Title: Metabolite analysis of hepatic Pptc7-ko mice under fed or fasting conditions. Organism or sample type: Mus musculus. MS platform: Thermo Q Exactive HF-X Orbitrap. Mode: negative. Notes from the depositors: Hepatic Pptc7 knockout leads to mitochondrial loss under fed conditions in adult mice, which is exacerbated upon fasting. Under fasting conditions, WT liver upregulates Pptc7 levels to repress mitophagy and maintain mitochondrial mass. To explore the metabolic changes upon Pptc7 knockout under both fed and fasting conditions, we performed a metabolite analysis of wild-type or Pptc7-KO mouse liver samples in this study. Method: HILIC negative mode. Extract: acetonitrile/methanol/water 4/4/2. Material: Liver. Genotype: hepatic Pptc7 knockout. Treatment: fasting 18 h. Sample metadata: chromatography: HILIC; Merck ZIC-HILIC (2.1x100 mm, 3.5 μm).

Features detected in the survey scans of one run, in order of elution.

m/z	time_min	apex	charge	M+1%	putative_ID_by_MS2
520.911	0.56	1.7e7	-	-
202.054	0.56	1.2e7	-	-
304.159	0.56	1.1e7	-	-
157.122	0.56	1.1e7	-	-
865.502	0.57	3.3e7	-	-
529.284	0.57	8.3e6	-	-
492.280	0.57	7.4e6	1	34
346.169	0.57	6.8e6	-	-
242.176	0.58	4.5e7	-	-	C13H24NO3-
385.223	0.58	7.9e6	-	-
129.055	0.58	6.7e6	-	-
619.289	0.59	7.8e6	1	26
297.134	0.59	6.2e6	1	16
200.128	0.59	5.4e6	-	-
329.190	0.60	2.2e7	-	-
596.287	0.61	1.3e7	1	31
141.016	0.61	8.6e7	1	4
194.988	0.64	1.1e7	1	5
516.288	0.64	1.0e7	-	-
197.962	0.65	8.4e6	-	-
810.529	0.65	6.5e6	1	50
188.985	0.65	5.6e6	1	9
762.508	0.66	3.9e7	1	45	PE 38:6, C43H74NO8P [M-H]-
885.550	0.66	2.5e7	1	50
834.529	0.66	1.2e7	1	48
788.523	0.66	1.1e7	1	50
766.539	0.66	1.0e7	1	49
738.508	0.66	1.0e7	1	44	PE 36:4, C41H74NO8P [M-H]-
790.538	0.66	6.3e6	1	52
806.498	0.66	6.0e6	1	48
68.995	0.69	1.9e7	1	2
112.985	0.70	1.4e9	1	2
100.933	0.70	5.4e6	-	-
321.043	0.73	1.8e7	1	15
172.957	0.81	2.5e7	-	-
154.946	0.82	5.3e6	-	-
181.991	0.83	1.1e7	1	7
232.859	0.87	1.4e7	1	2
229.057	0.90	1.7e7	1	7	C7H9N4O5-
297.134	0.97	1.5e7	1	17	C15H21O6-
124.990	0.99	1.9e7	1	2
242.176	1.03	3.0e7	1	15	C13H24NO3-
496.274	1.11	1.2e7	1	27
153.981	1.12	6.2e6	-	-
129.055	1.13	1.5e7	1	7
111.019	1.17	3.3e7	1	5
134.046	1.18	8.9e6	1	5	C5H4N5-
82.953	1.21	3.0e7	-	-
84.950	1.21	1.1e7	-	-
126.904	1.28	7.1e6	-	-
110.957	1.32	4.6e7	1	1
110.975	1.36	1.4e7	-	-
194.012	1.42	1.1e7	1	6	C5H8NO5S-
212.002	1.43	7.4e7	1	8	C8H6NO4S-
210.007	1.54	2.0e7	1	5	C5H8NO6S-
146.965	1.62	7.4e7	1	0
143.990	1.62	8.8e6	-	-
244.897	1.62	7.4e6	-	-
498.289	1.67	1.4e8	1	30
512.268	1.69	7.5e7	1	30
119.975	1.75	6.6e6	1	3
106.980	1.83	9.6e6	1	3
156.962	1.84	1.2e8	1	2
200.002	1.92	9.5e6	1	8	C7H6NO4S-
101.023	1.92	1.8e7	-	-
121.028	1.94	9.1e6	1	7
514.284	1.95	2.7e8	1	29
131.070	1.95	1.1e7	-	-	C6H11O3-
210.043	2.00	8.3e6	1	6	C6H12NO5S-
885.549	2.06	8.8e6	1	50
117.055	2.16	8.1e7	1	5	C5H9O3-
116.927	2.20	1.7e7	-	-
99.008	2.24	7.7e6	1	4
73.028	2.24	6.1e6	-	-
232.924	2.25	1.1e8	-	-
310.902	2.25	5.8e7	-	-
292.891	2.25	5.1e7	-	-
255.233	2.25	2.4e7	1	18
292.946	2.25	2.0e7	-	-
172.097	2.25	1.7e7	1	9
233.924	2.25	1.6e7	1	12
283.264	2.25	1.6e7	1	19
404.033	2.25	1.4e7	1	17
370.868	2.25	1.4e7	1	26
762.508	2.25	1.4e7	1	46	PE 38:6, C43H74NO8P [M-H]-
311.901	2.25	1.2e7	-	-
234.921	2.25	1.2e7	-	-
293.891	2.25	9.9e6	-	-
766.539	2.25	8.5e6	1	44
312.898	2.25	8.0e6	-	-
329.190	2.25	6.7e6	-	-
294.888	2.25	6.5e6	-	-
154.946	2.30	9.5e6	-	-
172.957	2.32	4.5e7	-	-
232.978	2.32	7.2e6	-	-
314.927	2.33	9.1e6	-	-
434.861	2.33	7.3e6	1	29
374.894	2.33	5.7e6	1	22
134.046	2.42	8.8e7	1	6
326.110	2.42	4.0e7	-	-
266.089	2.42	1.3e7	-	-
516.288	2.42	7.9e6	-	-
329.085	2.52	1.5e7	-	-
302.066	2.52	9.9e6	1	11
117.055	2.69	5.0e7	1	6	C5H9O3-
122.975	2.69	1.4e7	-	-	C2H3O4S-
163.017	2.77	9.0e6	1	5	C4H7N2O3S-
136.006	2.77	5.2e6	-	-
103.003	2.85	5.3e6	-	-
75.008	2.86	6.7e6	1	3
512.268	2.96	1.3e8	1	30
254.981	3.05	1.4e7	1	7	C6H7O9S-
135.030	3.24	1.5e8	1	5	C5H3N4O-
379.100	3.24	8.9e6	1	15
306.058	3.34	3.9e7	1	10
325.065	3.34	6.7e6	1	13
243.062	3.35	8.1e7	1	10
381.006	3.36	5.5e6	1	17
303.083	3.37	6.8e6	1	13
87.008	3.46	1.3e7	-	-
514.284	3.81	1.2e8	1	30
151.025	4.09	1.8e8	1	6	C5H3N4O2-
325.041	4.09	6.2e6	1	10
172.097	4.21	5.2e6	-	-
329.190	4.31	6.0e6	1	18
94.980	4.46	9.0e6	-	-
188.017	4.51	9.0e6	1	5
229.069	4.53	9.0e6	1	10
185.042	4.59	9.0e6	-	-	C6H10NaO5-
104.042	4.61	1.0e7	-	-
103.039	4.64	2.2e8	-	-
80.916	4.79	7.3e7	-	-
78.918	4.79	6.4e7	-	-
270.946	4.80	1.3e7	-	-
272.944	4.86	1.3e7	-	-
295.067	4.86	7.4e6	-	-
129.018	4.92	5.3e6	-	-	C5H5O4-
166.017	5.34	1.8e8	-	-
223.082	5.34	1.5e7	1	9	C8H15O7-
168.013	5.34	8.3e6	-	-
167.020	5.37	8.0e6	-	-
596.287	6.18	6.3e6	-	-
789.527	6.34	8.5e6	-	-
788.524	6.42	1.8e7	-	-
790.539	6.52	1.4e7	1	45	PE 40:6, C45H78NO8P [M-H]-
766.539	6.54	3.3e7	-	-
764.521	6.54	2.3e7	1	41
516.288	6.54	9.7e6	-	-
514.284	6.58	2.2e8	1	30
767.543	6.58	1.5e7	-	-
762.508	6.61	9.5e7	1	47	PE 38:6, C43H74NO8P [M-H]-
738.508	6.68	2.8e7	1	45	PE 36:4, C41H74NO8P [M-H]-
740.523	6.77	1.8e7	1	45	PE 36:3, C41H76NO8P [M-H]-
742.539	6.80	1.3e7	1	43
714.508	6.85	2.7e7	1	42	PE 34:2, C39H74NO8P [M-H]-
178.017	6.86	8.5e6	1	6	C5H8NO4S-
143.990	6.91	8.9e6	-	-
146.965	6.95	6.0e7	-	-
155.001	6.95	5.4e7	1	2
254.015	6.95	4.8e7	-	-
154.946	6.97	8.5e6	-	-
172.957	6.99	4.2e7	-	-
232.979	6.99	6.4e6	-	-
864.576	7.02	2.6e7	1	52	C47H82NO8P [M+HCOO]-
883.534	7.02	1.1e7	1	47	PI 38:5, C47H81O13P [M-H]-
868.606	7.02	6.3e6	1	50	C48H87NO10P-
237.091	7.02	5.3e6	-	-
885.551	7.05	1.0e8	1	52
840.576	7.09	2.6e7	1	50
857.519	7.09	1.6e7	1	50
162.022	7.09	5.5e6	1	7	C5H8NO3S-
173.008	7.10	9.2e6	1	7
842.590	7.11	1.1e7	1	46
142.998	7.12	2.1e7	1	5	C5H3O5-
844.607	7.12	9.6e6	1	50	C46H87NO10P-
814.561	7.12	6.6e6	1	50
196.028	7.12	5.7e6	-	-	C5H10NO5S-
799.561	7.14	6.1e6	1	47
816.577	7.15	8.4e7	1	48	C42H80NO8P [M+CH3COO]-
236.004	7.15	2.0e7	1	6	C6H6NO9-
742.540	7.15	1.2e7	1	43
172.957	7.18	2.8e7	-	-
267.073	7.19	3.4e7	1	11
232.924	7.20	1.3e7	-	-
254.015	7.23	3.6e7	1	7
146.965	7.25	6.5e7	-	-
892.606	7.34	5.6e6	1	53
890.591	7.34	5.3e6	1	58
868.606	7.35	8.2e6	1	52	C48H87NO10P-
864.577	7.36	4.0e7	1	51
840.576	7.37	2.4e7	1	47
152.001	7.39	1.8e7	1	4	C3H6NO4S-
235.973	7.40	1.0e7	1	5
842.589	7.40	8.9e6	1	51
844.606	7.41	7.6e6	1	46	C46H87NO10P-
814.561	7.42	5.3e6	1	46
124.990	7.43	8.9e7	1	2
816.577	7.43	5.5e7	1	48	C42H80NO8P [M+CH3COO]-
144.066	7.43	9.6e6	1	7	C6H10NO3-
151.060	7.43	9.0e6	1	5
